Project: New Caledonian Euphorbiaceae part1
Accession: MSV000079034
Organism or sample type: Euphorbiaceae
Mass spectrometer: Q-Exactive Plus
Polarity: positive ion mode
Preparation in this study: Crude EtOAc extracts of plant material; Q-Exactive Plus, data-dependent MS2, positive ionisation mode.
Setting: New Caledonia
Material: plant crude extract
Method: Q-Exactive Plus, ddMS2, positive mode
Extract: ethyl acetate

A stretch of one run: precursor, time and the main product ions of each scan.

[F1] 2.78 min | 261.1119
Minor (up to 10%): 131.0853	157.0648	159.0803	170.0723	174.0670	202.0942	220.1052	261.1114 | Intermediate (10 to 50%): 141.0694	169.0644	186.0671	189.0905 | Dominant (over 50%): 201.0905	219.1011

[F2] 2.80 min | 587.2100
Minor (up to 10%): 82.9547	191.0310	365.0945	380.1236	425.1198	426.1310	536.6525	554.1785	557.1622	573.1902 | Intermediate (10 to 50%): 114.0914	441.1513	572.1853 | Dominant (over 50%): 587.2109

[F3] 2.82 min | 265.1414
Minor (up to 10%): 109.0648	114.0915	119.0852	135.0806	147.0802	159.0794	163.0759	167.0705	209.0787 | Dominant (over 50%): 265.1407

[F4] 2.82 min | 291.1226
Minor (up to 10%): 131.0852	198.0669	204.0769	250.1150 | Intermediate (10 to 50%): 159.0802	170.0720	171.0797	187.0748	189.0908	199.0750	216.0777	291.1221 | Dominant (over 50%): 231.1010	249.1115

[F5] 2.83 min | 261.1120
Minor (up to 10%): 157.0643	169.0644	170.0724	174.0669	175.0745	191.1065	202.0939	261.1090 | Intermediate (10 to 50%): 141.0695	159.0800	186.0670	189.0905 | Dominant (over 50%): 201.0905	219.1011

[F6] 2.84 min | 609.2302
Minor (up to 10%): 53.0309	89.0596	114.0911	115.8740	332.1692	413.1524 | Intermediate (10 to 50%): 382.1369	383.1477	394.1392	397.1239	609.2260 | Dominant (over 50%): 412.1483

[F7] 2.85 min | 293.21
Minor (up to 10%): 119.0853	133.1013 | Intermediate (10 to 50%): 81.0701	95.0857	107.0855	111.0806	121.1012	123.1167	135.1162	153.0904	173.1324	257.1892	275.1997 | Dominant (over 50%): 135.0800

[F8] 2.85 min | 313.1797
Intermediate (10 to 50%): 143.0853	157.1011	183.1163	211.1116	225.1626	229.1212	239.1791	249.1642	271.1686	285.1487	285.1845	295.1688 | Dominant (over 50%): 267.1737	313.1797

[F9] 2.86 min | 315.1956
Intermediate (10 to 50%): 83.0495	125.0960	133.1011	153.0181	189.0907	217.1218	251.1791	297.1845 | Dominant (over 50%): 145.1009	149.0959	257.1530	269.1532	269.1893	315.1954

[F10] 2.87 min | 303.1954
Minor (up to 10%): 81.0702	121.1012	151.1114	183.1163 | Intermediate (10 to 50%): 95.0857	107.0856	119.0855	125.0959	135.0805	139.0751	185.1321	257.1897	285.1846 | Dominant (over 50%): 303.1951

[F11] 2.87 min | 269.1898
Intermediate (10 to 50%): 69.0340	159.1166	169.1010	171.1166	183.1167	185.1324	209.1320	211.1477	251.1793 | Dominant (over 50%): 143.0854	145.1009	157.1010	227.1792	269.1891

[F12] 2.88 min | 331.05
Minor (up to 10%): 253.0124	285.1841	300.0226	315.0132	317.0239 | Intermediate (10 to 50%): 271.0234 | Dominant (over 50%): 299.0183	316.0209

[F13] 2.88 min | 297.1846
Intermediate (10 to 50%): 81.0704	95.0859	107.0856	143.0850	145.1012	157.1013	169.1009	183.1167	185.1330	209.1325	251.1786	269.1539	269.1865 | Dominant (over 50%): 297.1863

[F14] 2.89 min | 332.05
Minor (up to 10%): 125.0961	253.0126	272.0268	283.9948	300.9969	301.0258 | Intermediate (10 to 50%): 271.0234	300.0220	317.0243	332.0477 | Dominant (over 50%): 299.0184	316.0210

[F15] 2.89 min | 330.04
Minor (up to 10%): 287.0184	300.0256 | Intermediate (10 to 50%): 271.0233	315.0131	330.0366 | Dominant (over 50%): 299.0183	316.0208

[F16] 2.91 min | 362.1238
Minor (up to 10%): 64.0694	244.0603	256.0609	273.0585	274.1072	302.1020	331.1006 | Intermediate (10 to 50%): 287.0786	315.0738 | Dominant (over 50%): 272.0552	330.0973

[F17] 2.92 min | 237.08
Minor (up to 10%): 148.0519	163.0389	208.0213	209.0809	213.9226	221.0441	223.0556 | Intermediate (10 to 50%): 178.0626	191.0339	193.0497	204.0417	207.0289 | Dominant (over 50%): 176.0468	222.0522

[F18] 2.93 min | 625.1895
Minor (up to 10%): 110.9809	129.1355	345.9925	361.7240	371.1086	431.4706 | Intermediate (10 to 50%): 114.0917	477.1398	515.1503 | Dominant (over 50%): 625.1882

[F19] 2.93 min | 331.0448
Minor (up to 10%): 253.0132	300.0226	300.9975	315.0134	317.0236 | Intermediate (10 to 50%): 271.0231	316.0210 | Dominant (over 50%): 299.0184	331.0446

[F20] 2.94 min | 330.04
Minor (up to 10%): 269.0802	272.0551	287.0182	300.0258	300.9976	315.0861 | Intermediate (10 to 50%): 271.0233	315.0132	330.0368 | Dominant (over 50%): 299.0184	316.0209

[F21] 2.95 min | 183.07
Minor (up to 10%): 65.0391	79.0547	109.0649	114.9481	124.0473	131.9740	132.9588	137.0597	155.9745	177.9562 | Intermediate (10 to 50%): 95.0495	113.9639	165.0545 | Dominant (over 50%): 123.0441

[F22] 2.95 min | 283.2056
Intermediate (10 to 50%): 107.0856	119.0855	145.1011	157.1009	165.0543	171.1166	183.1165	185.1322	197.1324	209.1320	225.1637	265.1944 | Dominant (over 50%): 199.1480	283.2042

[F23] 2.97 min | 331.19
Minor (up to 10%): 253.0117	317.0237 | Intermediate (10 to 50%): 271.0232	300.0221 | Dominant (over 50%): 299.0182	316.0208

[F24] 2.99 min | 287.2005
Minor (up to 10%): 81.0702	94.0655	95.0859	107.0857	109.1014	121.1013	135.0802	185.1323	196.0950	203.1427	269.1896 | Intermediate (10 to 50%): 137.0960 | Dominant (over 50%): 195.0915	287.2002

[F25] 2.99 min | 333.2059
Intermediate (10 to 50%): 109.1013	143.0851	145.1010	211.1471	217.1221	231.1372	269.1900	287.1997	297.1849	315.1953	333.2050 | Dominant (over 50%): 185.1322	229.1221	257.1532

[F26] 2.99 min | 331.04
Minor (up to 10%): 300.0228	300.9968	315.0115	317.0242 | Intermediate (10 to 50%): 271.0232 | Dominant (over 50%): 299.0181	316.0207	331.0440

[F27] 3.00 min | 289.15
Minor (up to 10%): 92.0496 | Intermediate (10 to 50%): 94.0654	196.0948	289.1522 | Dominant (over 50%): 195.0914

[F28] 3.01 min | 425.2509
Minor (up to 10%): 96.0808	155.8150	305.8685 | Intermediate (10 to 50%): 114.0915 | Dominant (over 50%): 425.2511

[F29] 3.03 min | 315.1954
Minor (up to 10%): 81.0702	229.1223	245.1526	257.1532 | Intermediate (10 to 50%): 153.0179	165.0908	185.1321	213.1271	217.1214	231.1374	269.1537	269.1899	297.1842 | Dominant (over 50%): 315.1954

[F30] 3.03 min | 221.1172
Minor (up to 10%): 153.0542	166.0581	174.9846 | Intermediate (10 to 50%): 69.0704	189.0907	221.1168 | Dominant (over 50%): 165.0544

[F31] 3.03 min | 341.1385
Intermediate (10 to 50%): 114.0914	175.0753	187.0750	189.0901	211.0748	231.0787	239.0704	263.1064	270.0875	271.0954	276.0779	308.1030 | Dominant (over 50%): 137.0595	291.1010

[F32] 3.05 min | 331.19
Minor (up to 10%): 173.0956	215.1065	271.1688	285.1839	313.1786	317.0240	331.1907 | Intermediate (10 to 50%): 187.1115	271.0233	300.0222	316.0207 | Dominant (over 50%): 299.0181

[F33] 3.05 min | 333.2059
Intermediate (10 to 50%): 81.0703	95.0858	99.0807	131.0855	143.0853	157.1012	175.0753	185.1322	187.0752	203.1064	213.0907	269.1533 | Dominant (over 50%): 229.1221	257.1533

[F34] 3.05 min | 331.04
Minor (up to 10%): 211.1112	215.1057	271.1689	285.1838	300.0225	315.0122 | Intermediate (10 to 50%): 63.9739	187.1114	271.0233 | Dominant (over 50%): 299.0182	316.0208	331.0443

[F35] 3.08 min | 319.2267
Intermediate (10 to 50%): 81.0703	131.0855	145.1010	157.1011	169.1010	171.1165	187.1478	189.1272	197.1322	225.1636	255.1737 | Dominant (over 50%): 143.0853	185.1322	243.1741

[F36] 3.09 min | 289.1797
Minor (up to 10%): 97.0651	173.0958	189.0906	196.0949	211.1476	213.1268	229.1577	243.1740	253.1582	272.1713 | Intermediate (10 to 50%): 187.1107	195.0909	289.1797 | Dominant (over 50%): 271.1689

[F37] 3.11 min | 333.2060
Intermediate (10 to 50%): 55.0549	69.0340	83.0495	107.0857	159.1167	189.0908	203.1063	217.1220	231.1376	259.1325	269.1893 | Dominant (over 50%): 125.0961	145.1010	185.1322

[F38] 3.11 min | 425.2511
Minor (up to 10%): 69.0339	93.0082	344.4173	355.1733 | Intermediate (10 to 50%): 63.9436	114.0916 | Dominant (over 50%): 425.2503

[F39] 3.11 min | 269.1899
Intermediate (10 to 50%): 69.0340	93.0702	95.0858	171.1166	183.1166	211.1479	251.1791 | Dominant (over 50%): 81.0703	143.0854	145.1010	157.1010	185.1323	227.1791	269.1895

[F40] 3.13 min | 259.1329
Minor (up to 10%): 93.0700	105.0702	157.1011	225.8860 | Intermediate (10 to 50%): 64.9598	117.0699	143.0854	159.1167	171.1171	185.1319	213.1272	231.1371	241.1221 | Dominant (over 50%): 259.1325

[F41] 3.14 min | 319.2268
Intermediate (10 to 50%): 69.0702	81.0703	95.0859	133.1012	143.0848	145.1012	157.1012	159.1162	197.1324	199.1475	225.1632 | Dominant (over 50%): 135.0805	185.1322	243.1737

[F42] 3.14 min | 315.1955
Intermediate (10 to 50%): 145.1010	169.1010	183.1167	189.0908	211.1119	217.1216	223.1114	269.1893	279.1735	297.1836	315.1944 | Dominant (over 50%): 83.0496	195.1167	253.1582

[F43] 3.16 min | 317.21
Intermediate (10 to 50%): 81.0702	93.0700	95.0859	107.0858	131.0855	133.1010	157.1006	159.1167	197.1320	215.1428 | Dominant (over 50%): 135.0800	137.0959	299.2000	317.2108

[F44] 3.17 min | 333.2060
Intermediate (10 to 50%): 64.0507	83.0495	107.0856	185.1318	189.0905	203.1062	217.1221	231.1373	257.1530	259.1321	269.1893 | Dominant (over 50%): 69.0340	125.0960	145.1009

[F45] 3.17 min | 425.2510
Minor (up to 10%): 66.0445	179.1049	187.1149	341.1023	386.9577 | Intermediate (10 to 50%): 63.9038	63.9076	114.0913 | Dominant (over 50%): 425.2509

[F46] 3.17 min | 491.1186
Minor (up to 10%): 71.0496	85.0287	314.0400	346.0629 | Intermediate (10 to 50%): 313.0334	330.0362 | Dominant (over 50%): 345.0598

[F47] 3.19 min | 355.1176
Minor (up to 10%): 114.0914	122.0364	138.0629	277.0862 | Intermediate (10 to 50%): 109.0649	231.0643 | Dominant (over 50%): 137.0596

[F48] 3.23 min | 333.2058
Intermediate (10 to 50%): 125.0956	143.0851	145.1010	171.1164	185.1320	213.0910	217.1216	231.1378	269.1884	297.1832	333.2047 | Dominant (over 50%): 229.1222	257.1530	315.1951

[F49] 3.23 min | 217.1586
Minor (up to 10%): 69.0704	105.0701	109.1013	133.1012	157.0108	157.1010	159.1170	162.0993 | Intermediate (10 to 50%): 121.0647	135.0803	147.0801	175.1114	217.1581 | Dominant (over 50%): 161.0957

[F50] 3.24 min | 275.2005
Intermediate (10 to 50%): 64.9253	81.0702	93.0701	95.0858	105.0698	107.0855	119.0856	133.1010	135.1166	145.1010	147.1164	159.1169	275.1996 | Dominant (over 50%): 135.0802

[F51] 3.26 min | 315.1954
Intermediate (10 to 50%): 95.0856	119.0856	153.0181	169.1010	171.1164	183.1161	185.1321	227.1788	231.1372	251.1787	269.1534 | Dominant (over 50%): 269.1893	297.1846	315.1949

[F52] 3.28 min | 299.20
Intermediate (10 to 50%): 95.0857	131.0853	143.0848	157.1011	171.1167	183.1162	187.0748	197.1321	229.1212	253.1948	256.1455	257.1523	271.1685 | Dominant (over 50%): 299.2002

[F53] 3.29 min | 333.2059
Minor (up to 10%): 316.1976 | Intermediate (10 to 50%): 121.0650	125.0961	145.1009	185.1324	189.0906	201.1273	213.1277	217.1219	231.1378	273.1847	297.1846 | Dominant (over 50%): 315.1953	333.2056

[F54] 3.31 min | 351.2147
Minor (up to 10%): 67.0545	71.0858	79.0549	100.8885	105.0696	111.0805	114.0912	121.1006	180.1387	217.1186 | Intermediate (10 to 50%): 81.0701	93.0698	319.1869 | Dominant (over 50%): 351.2139

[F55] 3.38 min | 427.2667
Minor (up to 10%): 65.8868	65.8898	82.9761	91.0146	121.0284	129.0024	174.9276	200.9879	212.7725	393.6686 | Intermediate (10 to 50%): 114.0914 | Dominant (over 50%): 427.2662

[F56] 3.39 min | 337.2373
Intermediate (10 to 50%): 105.0701	119.0855	121.1012	133.1010	147.1166	201.1630	241.1955 | Dominant (over 50%): 131.0855	137.0959	145.1010	157.1010	159.1166	161.1323	185.1320

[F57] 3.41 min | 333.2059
Intermediate (10 to 50%): 95.0856	107.0855	109.1012	123.1166	145.1011	173.0964	213.1272	229.1221	229.1583	315.1946	333.2039 | Dominant (over 50%): 257.1528	269.1893	287.1996

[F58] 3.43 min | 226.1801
Intermediate (10 to 50%): 55.0549	57.0705	67.0548	69.0704	93.0702	97.1016	107.0857	121.1011	226.1805 | Dominant (over 50%): 81.0703	83.0859	95.0859	163.1479	180.1745

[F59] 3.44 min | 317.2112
Intermediate (10 to 50%): 107.0858	131.0854	159.0802 | Dominant (over 50%): 69.0704	83.0496	145.1010	149.0959	159.1166	161.0959	173.0959	173.1323	187.1480	197.1322	215.1428

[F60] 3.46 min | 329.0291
Minor (up to 10%): 271.0229	286.0107	298.0061	299.0182	312.9971	314.0043 | Intermediate (10 to 50%): 269.0087 | Dominant (over 50%): 297.0020	329.0284

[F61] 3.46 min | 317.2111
Intermediate (10 to 50%): 69.0704	83.0495	135.0803	145.1007	159.1163	161.0956	173.0957	173.1321	175.1114	187.1477	201.1270	273.1838 | Dominant (over 50%): 215.1424	317.2103

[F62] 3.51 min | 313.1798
Intermediate (10 to 50%): 83.0496	173.0959	195.1168	197.0958	201.1274	215.1065	229.1220	239.1792	249.1637	295.1689 | Dominant (over 50%): 183.1168	211.1116	213.1272	313.1792

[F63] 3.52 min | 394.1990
Minor (up to 10%): 57.0704	111.9931	114.0913	214.0274	328.0621 | Intermediate (10 to 50%): 182.1534	309.1797	353.1728 | Dominant (over 50%): 98.0967	311.1172

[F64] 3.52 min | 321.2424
Intermediate (10 to 50%): 69.0703	81.0702	95.0859	107.0857	109.1014	115.0754	121.1013	123.1163	135.1169	147.1166	161.1324	173.1318	205.1587 | Dominant (over 50%): 137.0959

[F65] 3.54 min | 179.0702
Minor (up to 10%): 105.0701	134.0681	151.0752	162.0629 | Intermediate (10 to 50%): 133.0647	179.0702 | Dominant (over 50%): 161.0595

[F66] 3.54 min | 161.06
Minor (up to 10%): 79.0546	91.0544	104.0624	106.0735	115.0543	119.0855	119.9570	132.0569	133.1004	134.0679	143.0605 | Intermediate (10 to 50%): 161.0595 | Dominant (over 50%): 105.0701	133.0647

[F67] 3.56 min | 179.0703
Minor (up to 10%): 105.0701	134.0681	151.0752 | Intermediate (10 to 50%): 133.0647	162.0628	179.0701 | Dominant (over 50%): 161.0595

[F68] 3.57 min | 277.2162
Intermediate (10 to 50%): 69.0704	71.0861	79.0546	95.0858	105.0701	109.1013	121.1012	133.1009	135.1167 | Dominant (over 50%): 67.0548	81.0703	93.0702	107.0856	277.2157

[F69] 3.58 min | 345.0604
Minor (up to 10%): 286.0452	301.0339	312.0257	329.0286	331.0397 | Intermediate (10 to 50%): 285.0388	314.0388	315.0129 | Dominant (over 50%): 313.0338	330.0365	345.0599

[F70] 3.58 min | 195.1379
Intermediate (10 to 50%): 64.0431	67.0548	79.0546	91.0544	95.0858	133.1011	135.0804	149.1325	177.0910	195.1381 | Dominant (over 50%): 81.0703	93.0701	107.0856	135.1167

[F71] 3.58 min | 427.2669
Minor (up to 10%): 67.0463	95.9896	102.9672	121.0280	134.9031	249.9646	368.3399 | Dominant (over 50%): 427.2663

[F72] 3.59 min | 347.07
Minor (up to 10%): 285.0383	287.0456	302.0379	316.0465	317.0191	330.0348 | Intermediate (10 to 50%): 286.0426	313.0329	315.0407	316.0155	332.0422	347.0657 | Dominant (over 50%): 314.0375	331.0401

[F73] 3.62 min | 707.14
Minor (up to 10%): 314.0390	331.0410	358.0154	367.0188	404.0059	405.0137	407.9982	422.0164 | Intermediate (10 to 50%): 313.0339	330.0360	344.0522	346.0636	423.0233 | Dominant (over 50%): 345.0601

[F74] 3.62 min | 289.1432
Minor (up to 10%): 71.0497	95.0495	97.0287	97.0651	106.0733	113.0598	123.0441	129.0699	139.0752	253.1224 | Intermediate (10 to 50%): 91.0546	133.0647 | Dominant (over 50%): 105.0701	175.0753

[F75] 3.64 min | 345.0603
Minor (up to 10%): 64.0456	64.0493	286.0450	301.0338	312.0258	329.0290	331.0401 | Intermediate (10 to 50%): 285.0387	314.0388	315.0124 | Dominant (over 50%): 313.0338	330.0365	345.0599

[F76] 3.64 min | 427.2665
Minor (up to 10%): 69.9616	128.9314	142.0106	161.9794	195.8159	289.9703	313.0772	337.2541	338.3229 | Dominant (over 50%): 427.2662

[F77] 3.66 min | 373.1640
Minor (up to 10%): 129.0700	272.1047 | Intermediate (10 to 50%): 157.0645	163.0751	189.0905	221.0593	221.0961	225.0911	253.0857	267.1021	285.1121 | Dominant (over 50%): 137.0596	151.0753	253.1222

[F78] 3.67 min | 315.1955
Minor (up to 10%): 137.0960	157.1010	175.1113	195.1166	231.1380	253.1586 | Intermediate (10 to 50%): 171.1167	185.1324	213.1271	255.1745	269.1901	298.1876	315.1958 | Dominant (over 50%): 297.1845

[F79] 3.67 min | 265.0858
Minor (up to 10%): 92.0579	105.0335	115.0542	131.0492	159.0441	181.1008	191.0845	238.0940	247.0749	265.0858 | Intermediate (10 to 50%): 209.0959	219.0802 | Dominant (over 50%): 91.0546	237.0907

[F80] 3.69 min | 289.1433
Minor (up to 10%): 81.0703	95.0495	97.0651	107.0856	113.0600	119.0857	129.0699	139.0757	147.0805	253.1221 | Intermediate (10 to 50%): 91.0546	133.0648 | Dominant (over 50%): 105.0701	175.0751

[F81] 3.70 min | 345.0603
Minor (up to 10%): 286.0103	301.0339	312.0263	329.0280	331.0403 | Intermediate (10 to 50%): 285.0387	314.0390	315.0128 | Dominant (over 50%): 313.0338	330.0364	345.0600

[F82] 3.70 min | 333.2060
Intermediate (10 to 50%): 57.0705	107.0859	135.0803	137.0958	145.1007	185.1320	231.1377	251.1799	269.1896	287.2003	297.1847	316.1988	333.2057 | Dominant (over 50%): 315.1951

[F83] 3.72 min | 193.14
Minor (up to 10%): 72.0449	100.0760 | Intermediate (10 to 50%): 120.0525	193.1416 | Dominant (over 50%): 119.0492

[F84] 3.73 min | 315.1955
Intermediate (10 to 50%): 93.0704	107.0858	125.0598	163.1119	175.1119	177.1272	185.1325	213.1276	231.1374	251.1788	297.1848 | Dominant (over 50%): 137.0961	269.1899	315.1955

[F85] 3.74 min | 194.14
Minor (up to 10%): 72.0449	100.0760	101.0792	121.0551 | Dominant (over 50%): 119.0493	120.0526

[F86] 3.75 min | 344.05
Minor (up to 10%): 269.0069	270.0158	273.0396	286.0103	297.0035	312.0260	314.0411 | Intermediate (10 to 50%): 285.0391	301.0338	315.0132	329.0281	344.0519 | Dominant (over 50%): 313.0339	330.0366

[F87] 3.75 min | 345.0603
Minor (up to 10%): 269.0086	270.0146	286.0104	286.0456	301.0333	312.0261	329.0281	331.0407 | Intermediate (10 to 50%): 285.0390	314.0392	315.0137 | Dominant (over 50%): 313.0341	330.0367	345.0603

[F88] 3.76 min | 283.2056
Intermediate (10 to 50%): 81.0704	107.0857	121.1012	133.1011	143.0855	145.1011	157.1010	183.1167	225.1636 | Dominant (over 50%): 131.0855	171.1167	185.1323	199.1480	283.2052

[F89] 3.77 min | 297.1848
Minor (up to 10%): 81.0704	83.0495	83.0859	185.0960	187.1115	198.1033	213.0915	214.1306	239.1432	241.1220	279.1745 | Dominant (over 50%): 199.1117	213.1272	297.1847

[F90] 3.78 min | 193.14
Minor (up to 10%): 72.0449	100.0759 | Intermediate (10 to 50%): 120.0524	193.1415 | Dominant (over 50%): 119.0492

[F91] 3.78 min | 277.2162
Minor (up to 10%): 93.0703	95.0858	105.0702	119.0856	131.0853	201.1634 | Intermediate (10 to 50%): 109.1014	123.1168	137.0960	145.1010	259.2054	277.2160 | Dominant (over 50%): 121.1012	151.1116
